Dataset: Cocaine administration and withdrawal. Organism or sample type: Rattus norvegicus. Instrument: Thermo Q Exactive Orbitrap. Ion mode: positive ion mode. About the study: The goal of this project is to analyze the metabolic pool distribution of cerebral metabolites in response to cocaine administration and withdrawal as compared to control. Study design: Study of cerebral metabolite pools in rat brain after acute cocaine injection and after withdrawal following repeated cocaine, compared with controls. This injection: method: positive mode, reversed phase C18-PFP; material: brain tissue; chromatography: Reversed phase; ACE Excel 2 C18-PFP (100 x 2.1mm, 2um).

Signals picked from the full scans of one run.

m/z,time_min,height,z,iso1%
473.9,2.70,4.3e4,-,-
343.6,2.71,1.3e5,-,-
347.9,2.71,9.2e4,-,-
345.8,2.71,8.2e4,-,-
899.2,2.71,6.6e4,1,48
856.3,2.71,6.2e4,-,-
331.0,2.71,5.8e4,-,-
852.5,2.71,4.6e4,-,-
851.4,2.71,4.1e4,-,-
369.9,2.71,4.1e4,-,-
313.1,2.71,3.9e4,-,-
644.3,2.71,3.8e4,-,-
379.6,2.71,3.8e4,-,-
430.0,2.71,3.5e4,-,-
760.5,2.71,3.4e4,-,-
897.3,2.71,3.3e4,-,-
156.2,2.71,9.4e4,-,-
350.9,2.71,9.4e4,1,31
367.9,2.71,9.2e4,1,37
243.1,2.71,8.2e4,-,-
155.2,2.71,6.8e4,-,-
349.8,2.71,6.8e4,-,-
231.1,2.71,5.9e4,-,-
183.1,2.71,4.7e4,-,-
724.7,2.71,4.5e4,-,-
739.0,2.71,4.0e4,-,-
240.8,2.71,3.9e4,-,-
330.0,2.71,3.3e4,-,-
819.2,2.71,3.3e4,-,-
841.9,2.71,3.1e4,1,74
259.9,2.72,5.9e4,-,-
863.9,2.72,5.6e4,1,46
466.4,2.72,5.5e4,-,-
994.4,2.72,5.2e4,-,-
770.5,2.72,4.5e4,-,-
920.8,2.72,3.8e4,-,-
597.9,2.73,6.7e4,-,-
288.3,2.73,5.2e4,-,-
212.2,2.73,5.1e4,-,-
529.1,2.73,3.9e4,-,-
458.9,2.73,3.4e4,1,48
289.2,2.73,3.2e4,-,-
573.4,2.73,5.5e4,-,-
863.2,2.73,4.4e4,-,-
117.2,2.73,3.4e4,-,-
837.5,2.74,5.3e4,-,-
577.1,2.74,5.2e4,-,-
534.0,2.75,1.1e5,1,27
865.7,2.75,8.5e4,1,73
536.1,2.75,7.2e4,-,-
658.4,2.75,5.4e4,-,-
464.5,2.75,5.2e4,1,38
667.6,2.75,5.1e4,-,-
895.9,2.75,5.1e4,-,-
723.8,2.75,5.1e4,-,-
356.4,2.75,4.9e4,-,-
882.3,2.75,4.5e4,-,-
680.9,2.75,4.4e4,-,-
710.4,2.75,4.4e4,-,-
708.2,2.75,4.3e4,-,-
859.5,2.75,4.1e4,-,-
662.5,2.75,3.6e4,-,-
706.5,2.75,3.6e4,-,-
554.5,2.75,1.1e5,1,35
648.0,2.75,1.0e5,-,-
837.0,2.75,9.6e4,-,-
407.3,2.75,8.4e4,1,24
892.7,2.75,7.5e4,-,-
907.0,2.75,6.9e4,-,-
756.6,2.75,6.3e4,-,-
882.9,2.75,5.2e4,-,-
527.8,2.75,4.9e4,-,-
864.4,2.75,4.8e4,-,-
877.1,2.75,3.8e4,-,-
712.4,2.75,3.6e4,-,-
618.6,2.75,3.4e4,-,-
889.1,2.75,3.3e4,-,-
581.2,2.75,3.3e4,-,-
332.2,2.75,3.2e4,-,-
244.3,2.75,3.2e4,-,-
652.6,2.76,1.1e5,-,-
815.2,2.76,1.0e5,-,-
543.5,2.76,7.9e4,-,-
892.2,2.76,5.6e4,-,-
562.2,2.76,4.0e4,-,-
646.8,2.76,3.9e4,-,-
659.6,2.76,3.8e4,-,-
928.7,2.76,3.7e4,-,-
341.4,2.76,3.3e4,-,-
687.9,2.76,3.3e4,-,-
823.9,2.76,3.2e4,-,-
660.2,2.77,1.0e5,1,47
95.7,2.77,9.8e4,-,-
179.4,2.77,5.9e4,-,-
840.6,2.77,5.6e4,-,-
162.1,2.77,5.1e4,-,-
267.2,2.77,4.8e4,1,31
334.2,2.77,3.5e4,-,-
339.3,2.77,3.2e4,-,-
469.9,2.77,9.9e4,-,-
618.3,2.77,6.2e4,-,-
561.4,2.77,5.2e4,-,-
836.6,2.77,4.7e4,-,-
209.1,2.77,3.2e4,-,-
550.5,2.78,1.5e5,-,-
495.6,2.78,1.4e5,1,42
842.3,2.78,5.9e4,1,32
240.1,2.78,5.8e4,-,-
323.3,2.78,5.5e4,-,-
396.7,2.78,4.3e4,-,-
531.5,2.78,4.0e4,-,-
757.1,2.78,4.0e4,-,-
733.3,2.78,3.5e4,-,-
755.6,2.78,3.1e4,-,-
178.1,2.79,1.2e5,-,-
824.4,2.79,8.0e4,-,-
549.9,2.79,7.5e4,-,-
161.1,2.79,6.6e4,-,-
750.3,2.79,5.9e4,-,-
301.3,2.79,5.8e4,-,-
248.2,2.79,5.3e4,-,-
780.6,2.79,5.3e4,-,-
165.1,2.79,5.0e4,-,-
632.3,2.79,4.6e4,-,-
805.8,2.79,4.1e4,-,-
760.2,2.79,3.5e4,-,-
633.2,2.79,3.4e4,-,-
627.7,2.79,3.3e4,-,-
742.9,2.79,9.4e4,1,52
791.4,2.79,6.6e4,-,-
683.2,2.79,5.8e4,-,-
928.1,2.79,5.0e4,-,-
772.2,2.79,4.5e4,1,63
605.6,2.79,4.3e4,-,-
695.1,2.79,3.1e4,1,67
493.6,2.80,1.3e5,-,-
750.9,2.80,8.6e4,-,-
619.3,2.80,6.2e4,-,-
613.3,2.80,5.4e4,-,-
929.0,2.80,5.3e4,1,43
321.3,2.80,4.8e4,-,-
993.4,2.80,4.5e4,-,-
936.4,2.80,3.8e4,-,-
869.9,2.80,3.6e4,-,-
459.2,2.80,3.5e4,-,-
429.1,2.80,3.2e4,-,-
630.2,2.80,3.2e4,-,-
536.1,2.81,7.4e4,1,44
371.1,2.81,4.7e4,-,-
643.0,2.81,4.5e4,-,-
745.7,2.81,3.7e4,-,-
602.0,2.81,3.6e4,-,-
149.1,2.81,1.0e5,-,-
751.3,2.81,8.9e4,-,-
131.3,2.81,5.4e4,-,-
582.1,2.81,4.7e4,-,-
753.3,2.81,4.5e4,-,-
624.7,2.81,3.4e4,-,-
882.2,2.82,1.3e5,1,23
727.3,2.82,9.7e4,1,56
739.3,2.82,8.7e4,-,-
340.3,2.82,8.2e4,-,-
872.8,2.82,8.0e4,-,-
733.5,2.82,7.0e4,-,-
430.4,2.82,6.7e4,-,-
767.9,2.82,6.0e4,-,-
697.1,2.82,5.7e4,-,-
257.2,2.82,5.4e4,-,-
440.5,2.82,5.1e4,-,-
974.7,2.82,4.2e4,-,-
763.0,2.82,4.2e4,1,72
908.6,2.82,3.6e4,-,-
757.5,2.82,3.3e4,-,-
616.8,2.82,3.3e4,-,-
492.1,2.83,1.2e5,-,-
574.5,2.83,1.2e5,-,-
605.4,2.83,1.1e5,-,-
897.6,2.83,9.6e4,-,-
768.8,2.83,9.1e4,-,-
339.3,2.83,7.5e4,-,-
950.4,2.83,7.4e4,-,-
211.0,2.83,6.7e4,-,-
791.9,2.83,6.0e4,-,-
194.2,2.83,5.3e4,-,-
896.7,2.83,5.2e4,-,-
734.0,2.83,4.7e4,-,-
719.6,2.83,4.4e4,-,-
486.2,2.83,4.2e4,-,-
546.4,2.83,4.1e4,-,-
207.0,2.83,4.1e4,-,-
237.2,2.83,3.6e4,-,-
664.6,2.83,3.6e4,-,-
615.7,2.83,3.2e4,-,-
561.0,2.83,3.1e4,-,-
873.6,2.83,9.4e4,-,-
897.0,2.83,9.3e4,-,-
698.2,2.83,9.3e4,1,39
271.2,2.83,7.9e4,1,30
454.4,2.83,6.8e4,-,-
809.5,2.83,6.7e4,-,-
733.1,2.83,5.7e4,-,-
662.2,2.83,4.5e4,-,-
830.9,2.83,3.8e4,-,-
907.4,2.83,3.7e4,-,-
512.6,2.83,3.4e4,-,-
892.1,2.83,3.3e4,-,-
511.6,2.83,3.2e4,-,-
997.9,2.83,3.1e4,-,-
680.0,2.84,1.5e5,-,-
610.0,2.84,6.9e4,-,-
693.3,2.84,5.2e4,-,-
486.5,2.84,5.0e4,-,-
797.0,2.84,4.3e4,-,-
816.6,2.84,3.5e4,-,-
399.3,2.85,9.6e4,-,-
770.1,2.85,8.9e4,1,53
476.0,2.85,7.0e4,1,44
622.4,2.85,7.0e4,-,-
484.7,2.85,5.3e4,1,37
408.0,2.85,4.9e4,-,-
461.3,2.85,4.7e4,-,-
880.9,2.85,4.1e4,-,-
818.7,2.85,4.0e4,-,-
276.2,2.85,3.4e4,-,-
396.3,2.85,3.3e4,-,-
682.5,2.85,1.4e5,-,-
638.1,2.85,6.1e4,-,-
971.3,2.85,5.5e4,-,-
960.3,2.85,5.3e4,-,-
704.7,2.85,3.9e4,-,-
958.2,2.85,3.7e4,-,-
488.4,2.85,3.3e4,-,-
844.8,2.85,3.2e4,-,-
636.7,2.85,3.2e4,-,-
804.2,2.85,3.1e4,-,-
594.1,2.86,1.4e5,-,-
574.0,2.86,1.2e5,-,-
717.5,2.86,1.1e5,-,-
852.7,2.86,7.2e4,1,63
615.0,2.86,7.0e4,1,63
498.0,2.86,4.9e4,-,-
511.1,2.86,4.1e4,-,-
532.6,2.86,3.6e4,-,-
689.1,2.86,3.5e4,-,-
445.2,2.87,1.4e5,1,28
621.8,2.87,6.8e4,-,-
797.6,2.87,5.6e4,-,-
546.8,2.87,5.3e4,-,-
235.4,2.87,5.2e4,-,-
838.1,2.87,5.1e4,-,-
630.5,2.87,5.1e4,-,-
981.9,2.87,4.5e4,-,-
591.1,2.87,4.0e4,-,-
281.3,2.87,3.6e4,-,-
610.7,2.87,3.6e4,-,-
711.2,2.87,3.4e4,-,-
597.7,2.87,3.2e4,-,-
822.5,2.87,1.0e5,-,-
595.0,2.87,9.7e4,-,-
829.7,2.87,8.4e4,-,-
623.4,2.87,6.9e4,-,-
314.2,2.87,5.9e4,-,-
901.2,2.87,5.9e4,-,-
152.2,2.87,5.1e4,-,-
646.3,2.87,5.1e4,-,-
841.4,2.87,3.3e4,-,-
668.0,2.87,3.2e4,-,-
605.7,2.88,1.2e5,1,30
822.1,2.88,1.1e5,-,-
760.5,2.88,9.8e4,-,-
651.4,2.88,9.0e4,-,-
730.5,2.88,5.7e4,-,-
505.7,2.88,5.4e4,-,-
637.3,2.88,4.2e4,-,-
836.3,2.88,4.1e4,-,-
728.8,2.88,4.0e4,-,-
548.4,2.88,3.4e4,-,-
627.9,2.88,3.2e4,-,-
570.7,2.89,1.4e5,1,18
888.1,2.89,8.0e4,-,-
456.8,2.89,7.1e4,-,-
658.4,2.89,6.5e4,-,-
807.2,2.89,6.2e4,-,-
598.4,2.89,5.8e4,-,-
564.9,2.89,5.7e4,1,33
500.8,2.89,4.9e4,-,-
828.7,2.89,4.9e4,-,-
796.7,2.89,4.9e4,-,-
608.3,2.89,4.7e4,-,-
659.2,2.89,4.7e4,-,-
518.6,2.89,4.6e4,-,-
842.8,2.89,3.8e4,-,-
534.9,2.89,3.7e4,-,-
685.6,2.89,3.4e4,-,-
529.1,2.90,1.5e5,-,-
667.4,2.90,1.2e5,-,-
501.1,2.90,6.5e4,-,-
500.3,2.90,6.3e4,-,-
983.6,2.90,4.6e4,-,-
603.3,2.90,4.4e4,-,-
692.1,2.90,4.0e4,-,-
684.2,2.90,3.8e4,-,-
721.2,2.90,3.7e4,-,-
700.1,2.90,3.6e4,-,-
601.9,2.90,3.3e4,-,-
669.7,2.90,1.3e5,1,35
645.1,2.90,9.7e4,-,-
661.8,2.90,8.3e4,-,-
769.0,2.90,7.0e4,-,-
735.7,2.90,6.0e4,-,-
946.3,2.90,5.1e4,-,-
991.7,2.90,4.7e4,-,-
678.2,2.90,4.5e4,-,-
373.2,2.90,4.3e4,-,-
833.3,2.90,4.3e4,-,-
837.2,2.90,4.1e4,-,-
734.7,2.90,4.1e4,-,-
494.1,2.90,3.8e4,-,-
723.2,2.90,3.2e4,-,-
936.5,2.91,1.0e5,1,54
648.3,2.91,9.9e4,-,-
825.5,2.91,9.1e4,-,-
996.0,2.91,7.8e4,-,-
755.7,2.91,6.8e4,-,-
693.9,2.91,6.7e4,-,-
821.1,2.91,6.4e4,-,-
852.9,2.91,6.3e4,1,56
617.3,2.91,6.2e4,1,53
681.4,2.91,5.8e4,-,-
596.5,2.91,5.5e4,-,-
917.5,2.91,5.5e4,-,-
774.9,2.91,5.2e4,-,-
784.8,2.91,4.1e4,-,-
575.1,2.91,3.9e4,-,-
787.0,2.91,3.9e4,-,-
659.6,2.91,3.5e4,-,-
975.1,2.91,3.3e4,-,-
553.5,2.91,3.2e4,-,-
634.4,2.91,1.1e5,-,-
864.9,2.91,9.0e4,-,-
809.8,2.91,7.7e4,-,-
775.8,2.91,7.2e4,1,62
662.8,2.91,7.1e4,-,-
831.7,2.91,7.0e4,1,64
894.8,2.91,6.8e4,1,49
597.5,2.91,6.7e4,-,-
851.9,2.91,6.1e4,-,-
979.8,2.91,5.8e4,-,-
612.9,2.91,5.7e4,-,-
856.7,2.91,5.5e4,-,-
867.1,2.91,5.1e4,-,-
787.6,2.91,4.9e4,-,-
907.9,2.91,4.2e4,-,-
969.0,2.91,3.8e4,-,-
827.8,2.91,3.7e4,-,-
569.7,2.91,3.6e4,-,-
954.0,2.91,3.5e4,-,-
275.7,2.91,3.2e4,-,-
490.8,2.92,1.3e5,-,-
486.7,2.92,1.3e5,-,-
487.9,2.92,7.7e4,-,-
300.2,2.92,7.2e4,-,-
953.5,2.92,6.9e4,-,-
566.9,2.92,6.4e4,-,-
893.9,2.92,6.4e4,-,-
616.8,2.92,5.5e4,-,-
902.6,2.92,4.1e4,-,-
219.2,2.92,3.9e4,-,-
903.6,2.92,3.8e4,-,-
389.5,2.92,3.8e4,-,-
387.7,2.92,3.7e4,-,-
277.3,2.92,3.2e4,-,-
440.9,2.93,1.4e5,-,-
439.9,2.93,1.2e5,-,-
811.7,2.93,1.1e5,-,-
695.1,2.93,1.1e5,-,-
865.7,2.93,1.0e5,-,-
954.9,2.93,8.6e4,-,-
824.0,2.93,8.1e4,1,50
823.0,2.93,6.8e4,-,-
889.1,2.93,6.7e4,1,76
144.6,2.93,5.3e4,-,-
997.4,2.93,5.2e4,-,-
644.4,2.93,5.1e4,-,-
686.8,2.93,5.1e4,-,-
914.5,2.93,4.6e4,-,-
990.4,2.93,4.6e4,-,-
950.5,2.93,4.4e4,-,-
979.4,2.93,4.4e4,-,-
981.3,2.93,4.0e4,-,-
835.7,2.93,3.9e4,-,-
930.3,2.93,3.8e4,-,-
497.2,2.93,3.4e4,-,-
757.8,2.93,3.3e4,-,-
545.5,2.93,1.3e5,-,-
727.1,2.93,1.2e5,1,50
689.5,2.93,8.0e4,-,-
823.7,2.93,7.1e4,-,-
583.0,2.93,6.0e4,-,-
750.5,2.93,5.7e4,-,-
